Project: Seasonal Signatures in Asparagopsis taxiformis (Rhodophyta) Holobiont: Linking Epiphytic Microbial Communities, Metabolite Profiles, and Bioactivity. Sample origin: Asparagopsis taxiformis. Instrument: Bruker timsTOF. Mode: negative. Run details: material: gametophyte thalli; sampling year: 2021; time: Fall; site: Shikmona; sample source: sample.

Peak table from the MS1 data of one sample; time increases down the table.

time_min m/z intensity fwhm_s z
13.66 718.315 1.4e3 12 -
13.68 144.965 4.0e3 13 -
13.68 299.044 3.6e3 14 -
13.72 407.016 2.2e3 10 -
13.72 341.045 2.0e3 8 -
13.72 512.980 1.6e3 8 -
13.74 343.063 1.8e3 9 -
13.74 321.081 1.7e3 6 -
13.74 447.009 1.3e3 9 -
13.77 315.157 3.1e3 6 -
13.77 260.849 1.3e3 18 -
13.79 352.863 2.1e3 42 -
13.80 161.100 2.0e3 9 -
13.84 261.026 2.4e3 9 -
13.84 390.831 2.4e3 39 -
13.84 300.810 1.9e3 24 -
13.87 284.867 3.8e3 41 -
13.87 204.913 3.1e3 42 -
13.89 166.957 1.6e3 23 -
13.91 220.914 1.8e3 31 -
13.93 544.967 3.3e3 6 -
13.97 116.972 1.1e3 7 -
13.98 291.200 3.2e3 8 -
13.98 206.156 2.6e3 5 -
14.02 311.169 1.9e3 6 -
14.07 305.216 2.1e3 6 -
14.07 286.891 1.9e3 36 -
14.07 180.926 1.6e3 36 -
14.09 325.184 4.1e3 6 -
14.14 256.847 2.3e3 35 -
14.16 216.854 2.7e3 45 -
14.16 274.182 2.2e3 4 -
14.20 196.869 2.1e3 33 -
14.23 473.282 3.7e3 5 -
14.23 357.247 1.5e3 14 -
14.23 156.955 1.4e3 40 -
14.27 443.141 2.3e3 46 -
14.27 339.236 1.8e3 23 -
14.30 359.263 1.4e3 14 -
14.32 383.175 1.7e3 23 -
14.36 421.148 2.1e3 24 -
14.36 135.895 2.1e3 49 -
14.37 345.282 1.2e3 10 -
14.39 409.265 3.3e3 36 -
14.39 174.887 3.2e3 34 -
14.39 343.268 2.3e3 37 -
14.39 130.944 2.1e3 38 -
14.39 489.268 1.4e3 24 -
14.39 327.180 1.3e3 23 -
14.41 172.843 2.7e3 47 -
14.41 469.238 1.5e3 43 -
14.42 467.230 3.0e3 38 -
14.42 703.596 2.1e3 31 -
14.42 198.896 1.9e3 35 -
14.42 174.841 1.5e3 16 -
14.44 519.391 4.0e3 24 1
14.44 493.389 1.7e3 22 -
14.44 170.845 1.5e3 31 -
14.46 533.351 3.6e3 32 -
14.46 468.289 2.8e3 33 -
14.46 643.575 1.6e3 18 -
14.46 617.482 1.5e3 16 -
14.48 718.314 3.4e3 40 1
14.48 172.958 3.1e3 38 -
14.48 676.271 2.2e3 27 -
14.48 681.549 1.2e3 19 -
14.49 284.260 4.2e3 28 -
14.49 375.294 3.4e3 28 -
14.49 449.294 2.1e3 28 -
14.49 213.186 2.0e3 6 -
14.49 216.833 1.6e3 23 -
14.51 691.287 3.9e3 32 -
14.51 453.271 2.8e3 25 -
14.51 465.224 2.7e3 35 -
14.51 312.291 1.9e3 25 -
14.51 299.044 1.5e3 42 -
14.51 534.353 1.5e3 21 -
14.51 331.287 1.4e3 19 -
14.51 297.244 1.2e3 6 -
14.53 475.386 2.0e3 33 -
14.54 100.934 3.8e3 35 -
14.54 686.308 3.0e3 28 -
14.54 587.339 2.3e3 26 -
14.56 534.409 3.6e3 30 -
14.56 680.550 3.2e3 28 -
14.56 447.237 1.5e3 18 -
14.56 525.209 1.4e3 13 -
14.58 642.576 3.2e3 32 -
14.58 429.247 2.8e3 48 -
14.58 521.220 1.6e3 18 -
14.58 391.311 1.4e3 23 -
14.61 276.875 3.2e3 34 -
14.63 238.912 2.5e3 24 -
14.65 239.202 3.2e3 9 -
14.67 701.327 2.0e3 30 -
14.67 240.079 1.7e3 42 -
14.67 196.869 1.5e3 16 -
14.67 527.204 1.3e3 8 -
14.72 178.945 1.5e3 9 -
14.76 138.875 1.4e3 7 -
14.80 158.939 1.5e3 11 -
